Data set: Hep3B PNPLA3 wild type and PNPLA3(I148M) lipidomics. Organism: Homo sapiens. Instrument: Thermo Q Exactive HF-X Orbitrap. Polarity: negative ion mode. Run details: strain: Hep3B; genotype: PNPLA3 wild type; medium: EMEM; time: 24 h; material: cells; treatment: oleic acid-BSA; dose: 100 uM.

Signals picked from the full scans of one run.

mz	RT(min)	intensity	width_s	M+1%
536.5046	12.11	3.7e6	6	41
778.5390	12.11	2.8e6	10	54
572.4816	12.11	1.8e6	8	37
599.5005	12.11	1.5e6	9	40
752.5240	12.12	1.5e7	7	47
820.5113	12.12	5.6e5	6	53
748.5295	12.14	2.4e6	9	46
774.5292	12.17	1.3e6	13	46
899.5658	12.19	1.4e6	5	56
814.6008	12.19	8.8e5	39	29
812.5452	12.21	9.3e6	11	49
836.5444	12.21	1.8e6	11	51
248.9602	12.27	3.3e6	13	5
761.5351	12.27	5.8e5	13	41
754.5397	12.33	7.8e5	10	50
813.5973	12.36	1.7e6	33	-
687.4971	12.36	1.1e6	11	42
793.6291	12.37	7.8e5	36	-
838.5973	12.37	6.2e5	9	45
676.5136	12.39	2.1e6	5	38
904.6072	12.39	1.7e6	6	57
843.5897	12.39	1.2e6	6	44
713.5128	12.39	8.5e5	11	53
775.5978	12.40	2.5e7	6	49
878.5919	12.40	5.5e6	6	54
608.5259	12.40	2.8e6	8	43
715.5744	12.40	1.5e6	6	42
842.5935	12.40	9.4e5	15	-
880.6067	12.42	5.0e6	6	54
913.5812	12.42	2.3e6	6	50
846.5486	12.42	2.2e6	6	44
1509.1585	12.42	6.1e5	3	74
740.5242	12.43	4.3e6	7	46
1512.1201	12.43	1.5e6	4	93
778.5610	12.45	1.2e8	7	45
718.5401	12.45	2.9e6	6	50
1538.1365	12.46	5.9e6	6	87
1535.1725	12.46	8.4e5	8	81
906.6228	12.48	1.3e6	9	65
1632.1387	12.48	6.8e5	10	95
887.5652	12.49	4.3e6	7	48
793.5571	12.49	1.7e6	16	-
811.2668	12.49	1.4e6	5	-
797.9687	12.49	1.4e6	5	-
934.5362	12.49	1.0e6	9	-
798.9587	12.49	7.2e5	5	-
812.2812	12.49	7.0e5	10	-
804.5765	12.50	4.4e8	13	49
1564.1522	12.50	1.9e7	9	103
816.5539	12.50	5.9e6	8	56
745.5585	12.50	4.6e6	12	23
804.9932	12.50	1.5e6	11	90
804.1376	12.50	1.2e6	11	46
805.5089	12.50	1.0e6	8	-
214.3932	12.50	8.0e5	19	-
201.3945	12.50	4.6e5	12	-
794.5492	12.52	9.2e5	11	35
201.1495	12.52	7.6e5	12	-
872.5633	12.53	5.6e6	15	46
804.1592	12.53	1.4e6	16	210
804.6904	12.53	1.2e6	11	94
201.1435	12.53	8.3e5	13	-
805.1604	12.53	7.1e5	15	187
805.6941	12.53	5.5e5	7	-
1550.1155	12.55	1.8e6	7	99
804.7660	12.55	5.0e5	11	-
804.4625	12.56	8.4e5	15	58
1576.1319	12.56	6.2e5	9	132
790.5399	12.58	3.9e7	8	49
875.5684	12.58	5.2e5	8	-
1590.1676	12.60	9.3e6	10	93
821.5677	12.60	5.3e5	19	-
690.5079	12.62	1.6e6	9	41
754.5400	12.62	6.6e5	16	-
1594.1798	12.63	4.6e5	13	-
830.7112	12.65	5.5e5	3	-
1658.1556	12.65	4.4e5	9	106
838.5608	12.66	1.3e6	10	43
823.6629	12.66	6.6e5	16	-
837.6087	12.66	6.4e5	15	-
830.5922	12.68	2.2e8	15	50
1616.1831	12.68	4.6e6	10	96
770.5709	12.68	3.8e6	15	46
889.5818	12.68	2.0e6	7	55
207.6476	12.68	4.3e5	17	-
898.5794	12.69	4.0e6	14	48
960.5507	12.69	5.2e5	13	-
831.0129	12.69	5.2e5	14	100
801.6136	12.71	1.6e6	12	53
584.5262	12.71	5.5e5	8	32
818.5706	12.72	2.3e6	9	51
1476.0992	12.72	1.5e6	10	79
863.5657	12.73	8.7e6	7	50
716.5240	12.75	7.8e7	9	45
1502.1159	12.75	3.0e6	14	99
784.5122	12.75	1.2e6	10	42
1434.0536	12.75	5.8e5	5	55
813.5475	12.75	5.0e5	10	-
881.6117	12.76	9.6e5	21	-
1460.0701	12.79	1.3e6	8	79
880.6072	12.81	1.9e6	19	-
742.6638	12.82	4.3e5	3	101
1528.1316	12.84	3.5e6	9	101
748.4689	12.84	7.6e5	8	-
736.6809	12.84	7.3e5	8	-
901.5809	12.84	7.0e5	6	63
872.4983	12.84	6.6e5	9	61
742.1500	12.84	6.3e5	8	-
214.3891	12.84	5.4e5	25	-
1508.0682	12.84	4.7e5	4	79
743.9061	12.84	4.3e5	9	-
742.5399	12.85	2.5e8	9	47
1486.0843	12.85	5.1e6	7	99
810.5272	12.86	4.5e6	9	47
742.9139	12.86	9.4e5	9	44
742.1845	12.86	7.4e5	7	-
854.5918	12.88	6.8e6	17	54
762.5297	12.88	9.5e5	10	59
792.5545	12.91	2.4e7	8	50
1510.0843	12.91	3.1e6	6	81
1027.8658	12.92	4.5e6	9	71
1095.8523	12.92	5.5e5	16	100
1560.1001	12.94	7.6e5	10	99
890.5852	12.95	6.8e5	10	46
581.5266	12.95	5.3e5	16	44
766.3862	12.95	4.7e5	5	-
1552.1310	12.97	1.7e6	10	89
1526.1162	12.97	1.2e6	10	91
766.1505	12.97	9.7e5	10	50
766.9494	12.97	6.9e5	7	141
766.9066	12.97	5.4e5	9	-
726.6455	12.97	4.5e5	27	-
766.5397	12.98	3.1e8	8	48
1534.0844	12.98	7.2e6	7	104
749.5339	12.98	2.2e6	7	64
1556.0759	12.98	9.7e5	7	116
1007.8984	12.98	9.7e5	9	81
788.5449	12.99	1.4e7	13	47
834.5272	12.99	5.3e6	10	56
745.6095	12.99	1.8e6	27	-
889.5822	12.99	1.3e6	10	-
818.5655	12.99	1.2e6	7	40
596.5259	12.99	1.1e6	8	41
896.4969	12.99	1.1e6	9	48
760.3954	12.99	8.4e5	4	-
772.7585	12.99	8.0e5	5	-
880.5262	13.01	5.2e5	8	-
913.5825	13.01	4.8e5	4	-
915.5951	13.02	7.5e5	7	44
801.5653	13.02	6.7e5	7	-
584.5254	13.05	5.5e5	7	41
860.5419	13.07	4.4e5	7	57
775.5499	13.08	6.4e6	10	50
777.6120	13.08	8.3e5	12	49
814.5602	13.12	1.3e6	26	52
856.6073	13.14	3.5e6	50	51
742.5400	13.21	3.3e7	9	46
811.5308	13.21	7.6e5	10	-
730.5399	13.22	1.5e6	11	46
1480.8890	13.25	5.4e5	6	78
889.5816	13.31	9.2e6	6	53
793.6293	13.31	7.2e5	15	51
957.5691	13.31	4.5e5	6	47
813.5976	13.33	1.9e6	17	51
797.6035	13.33	9.7e5	25	51
1277.8097	13.34	1.3e6	7	71
774.5450	13.36	2.0e6	8	-
754.5396	13.36	1.4e6	9	48
1150.7472	13.39	5.5e5	7	66
780.5559	13.43	9.8e5	8	49
789.6137	13.43	7.2e5	16	47
792.5787	13.49	1.3e6	10	52
1124.7312	13.49	1.0e6	7	65
794.5704	13.55	2.1e6	11	56
756.5554	13.57	2.7e6	10	50
792.5567	13.60	2.9e6	7	53
730.5399	13.61	5.9e6	9	44
700.5290	13.61	8.3e5	10	40
768.5555	13.63	2.2e7	8	48
818.5931	13.63	6.2e6	23	50
844.6077	13.63	2.2e6	19	53
836.5425	13.63	1.3e6	8	49
1176.7625	13.63	7.9e5	7	61
882.6234	13.64	7.8e5	22	58
726.5452	13.67	4.4e5	12	45
248.9603	13.72	5.2e6	53	5
820.5982	13.75	8.9e5	24	41
1261.8151	13.75	8.4e5	6	74
750.5452	13.78	2.3e6	7	46
888.6249	13.81	8.7e5	8	55
780.5557	13.82	2.4e6	7	50
1150.7473	13.84	8.0e5	7	66
610.5419	13.85	7.2e6	6	41
678.5295	13.85	5.1e6	7	42
776.5605	13.85	5.6e5	6	45
564.5360	13.85	5.5e5	6	39
1235.7993	13.97	1.1e6	6	74
226.9782	13.99	4.8e5	23	7
790.5971	14.04	1.0e6	25	49
794.5713	14.07	6.0e6	7	52
844.5844	14.10	1.1e6	7	57
891.5971	14.11	1.1e6	6	51
768.5556	14.13	1.4e7	7	49
836.5426	14.13	9.1e5	7	48
704.5451	14.17	1.5e6	6	53
829.6448	14.19	4.4e6	12	47
636.5576	14.19	2.3e6	6	42
756.5552	14.23	9.4e5	8	46
871.6162	14.24	4.7e5	12	46
803.6289	14.27	7.1e6	17	50
820.5867	14.27	3.7e6	7	53
800.6271	14.29	6.6e5	7	48
718.5396	14.32	1.9e6	7	51
874.5786	14.32	4.7e5	11	43
806.5921	14.33	9.0e6	14	48
926.6107	14.33	1.2e6	13	52
798.6048	14.33	6.1e5	47	36
770.5708	14.35	3.2e7	9	48
858.6232	14.35	2.5e7	16	53
838.5582	14.35	1.4e6	8	48
888.6233	14.35	6.4e5	7	58
923.6470	14.35	6.1e5	12	53
855.6599	14.36	1.1e7	12	52
832.6080	14.38	3.8e7	26	50
852.6575	14.41	5.6e5	8	42
744.5555	14.42	7.6e7	8	45
816.5765	14.42	1.0e6	19	48
1532.1626	14.42	8.9e5	8	74
1558.1779	14.42	5.3e5	11	113
874.5132	14.42	4.5e5	9	53
812.5427	14.44	3.0e6	9	52
1490.1152	14.44	5.7e5	6	102
820.5867	14.47	6.1e6	8	52
609.5577	14.47	9.6e5	19	40
782.5712	14.47	7.2e5	9	50
842.5916	14.47	6.9e5	28	62
917.6143	14.47	5.8e5	7	58
1381.8565	14.48	1.4e6	7	85
901.5982	14.48	1.0e6	31	31
900.5951	14.52	1.9e6	31	-
1194.7733	14.52	1.4e6	6	73
846.6009	14.56	4.7e5	8	54
677.5452	14.60	5.9e5	19	40
826.6412	14.64	5.6e5	8	50
794.5712	14.66	3.5e6	8	52
829.6448	14.67	5.1e6	16	51
1355.8412	14.69	9.3e5	7	81
797.6026	14.87	8.6e5	34	-
793.6294	14.87	7.0e5	35	44
1178.7784	14.89	7.4e6	6	69
813.5980	14.89	1.6e6	35	52
1246.7653	14.89	7.8e5	7	69
770.5712	14.99	4.7e6	8	47
843.6601	15.01	2.9e6	18	-
1482.9045	15.01	4.5e5	6	77
802.5766	15.02	8.3e5	9	56
845.6665	15.02	4.6e5	19	-
844.6633	15.08	1.7e6	18	-
1279.8254	15.08	1.1e6	7	75
639.5208	15.11	5.0e6	6	44
1152.7626	15.11	4.3e6	7	70
683.5282	15.11	5.6e5	7	39
1220.7494	15.11	5.3e5	7	77
293.1759	15.14	7.0e5	13	21
378.9183	15.14	5.0e5	10	8
745.6106	15.16	3.0e6	12	51
729.6156	15.16	1.6e6	12	53
242.9433	15.16	9.5e5	11	5
467.4468	15.16	6.8e5	12	32
481.4626	15.16	6.2e5	12	41
310.9309	15.16	5.7e5	10	-
1027.8662	15.16	5.5e5	12	65
453.4313	15.16	4.6e5	12	-
248.9602	15.17	2.0e7	12	4
665.5367	15.17	1.5e7	6	45
709.5440	15.17	9.5e5	7	42
725.6419	15.17	7.6e5	12	45
1286.0734	15.17	7.2e5	5	99
316.9478	15.17	6.8e5	10	7
384.9353	15.19	7.8e5	12	8
689.5365	15.20	9.5e5	4	42
796.5869	15.22	6.9e5	9	-
1016.7258	15.22	5.7e5	6	61
758.5710	15.23	5.9e5	12	48
822.6033	15.26	4.9e5	18	50
870.6686	15.27	7.3e5	6	58
728.5607	15.27	4.6e5	9	50
817.6451	15.34	1.3e6	22	50
1466.9096	15.34	5.0e5	6	84
778.5764	15.41	1.4e6	8	48
1178.7782	15.43	9.5e5	6	71
990.7102	15.43	5.3e5	6	57
732.5767	15.44	3.6e6	6	47
664.5890	15.44	2.9e6	7	46
1263.8303	15.46	1.3e6	6	71
890.6398	15.49	7.6e5	7	57
638.5732	15.52	3.1e6	6	43
706.5608	15.52	2.9e6	6	44
226.9781	15.54	6.4e5	23	-
843.6603	15.58	2.2e6	13	53
872.6164	15.60	4.3e5	7	60
680.5759	15.61	1.2e6	6	48
707.5950	15.61	1.1e6	5	54
769.6233	15.61	5.1e5	6	47
1016.7256	15.61	4.4e5	5	69
690.6044	15.63	2.6e7	6	47
758.5919	15.63	1.7e7	6	50
644.5984	15.63	1.3e6	6	55
854.6730	15.66	5.9e6	5	58
638.5730	15.67	4.2e6	6	42
729.6158	15.67	1.2e6	38	53
922.6606	15.67	1.1e6	6	52
706.5606	15.69	2.9e6	6	44
713.6203	15.69	1.2e6	11	49
725.6416	15.69	1.1e6	18	48
798.6589	15.69	9.0e5	13	28
781.6081	15.69	8.2e5	12	49
925.6630	15.70	4.2e6	14	53
797.6032	15.70	1.2e6	45	-
857.6759	15.72	5.0e7	14	55
745.6105	15.72	2.1e6	25	51
993.6506	15.72	9.1e5	16	54
1670.3520	15.72	5.9e5	10	101
813.5980	15.73	2.5e6	13	54
797.6559	15.73	1.6e6	15	-
793.6292	15.73	1.1e6	36	47
987.6334	15.73	5.0e5	14	61
1027.8662	15.73	4.4e5	30	-
798.6030	15.78	4.3e6	11	50
772.5866	15.79	5.1e6	7	51
664.5889	15.82	1.0e7	6	48
732.5764	15.82	6.1e6	6	47
1166.7782	15.82	1.3e6	6	63
618.5826	15.84	5.8e5	6	46
828.6578	15.85	3.7e6	6	53
896.6440	15.87	5.8e5	6	63
848.6170	15.91	1.9e6	7	53
860.6387	15.93	1.3e6	29	52
886.6548	15.97	1.2e6	20	57
831.6605	15.99	1.5e7	18	50
899.6476	15.99	1.4e6	19	48
771.6369	15.99	6.2e5	17	44
883.6917	15.99	4.5e5	17	52
778.6164	16.02	4.9e5	6	51
637.5892	16.06	4.7e5	11	48
678.6044	16.09	5.0e6	5	46
746.5906	16.09	4.8e6	5	50
1383.8724	16.09	1.6e6	6	81
705.5767	16.09	5.2e5	11	43
822.6025	16.14	3.0e6	7	50
854.6732	16.14	9.3e5	6	51
1196.7888	16.14	7.2e5	6	70
1206.8095	16.18	6.4e5	5	83
652.5890	16.28	1.3e6	10	45
859.6881	16.30	3.4e6	13	41
720.5766	16.30	1.2e6	8	48
1180.7942	16.42	5.6e6	6	68
1248.7808	16.42	8.6e5	6	68
746.6152	16.43	6.5e5	19	28
693.5687	16.43	5.6e5	4	50
293.1759	16.43	4.5e5	11	17
692.6203	16.46	1.1e6	5	54
678.6046	16.49	2.8e6	5	49
842.6732	16.49	1.1e6	7	54
746.5896	16.49	8.4e5	5	50
871.6917	16.52	6.0e5	23	-
692.6202	16.66	5.1e7	5	48
760.6077	16.66	2.6e7	6	48
682.5915	16.66	2.6e6	6	49
646.6143	16.66	2.5e6	5	46
709.6105	16.66	2.0e6	6	46
676.6251	16.66	1.6e6	5	45
744.6131	16.66	6.0e5	6	-
1018.7416	16.67	7.0e5	6	70
806.6020	16.69	6.8e5	9	63
1011.8713	16.72	6.9e5	6	57
913.6632	16.72	4.5e5	19	53
1079.8582	16.73	4.7e5	6	66
845.6758	16.75	4.5e6	19	53
872.6857	16.75	5.7e5	6	57
882.7045	16.81	6.2e5	5	49
650.6097	16.82	1.1e6	6	43
718.5973	16.82	6.4e5	6	55
666.6046	16.84	1.3e7	5	45
734.5922	16.84	9.5e6	5	47
656.5758	16.84	1.4e6	5	44
683.5945	16.84	9.6e5	5	45
620.5984	16.84	7.8e5	5	40
718.6361	16.85	5.3e5	7	49
786.6248	16.87	4.5e5	6	54
826.6338	16.93	1.6e6	7	54
384.9353	16.97	4.7e5	35	-
856.6888	17.04	5.5e6	6	56
924.6763	17.04	1.1e6	6	56
692.6202	17.07	1.6e7	4	48
760.6077	17.07	1.2e7	7	51
709.6108	17.07	1.1e6	7	47
646.6142	17.07	7.3e5	5	57
885.7071	17.08	1.7e6	17	61
682.5915	17.08	1.5e6	5	46
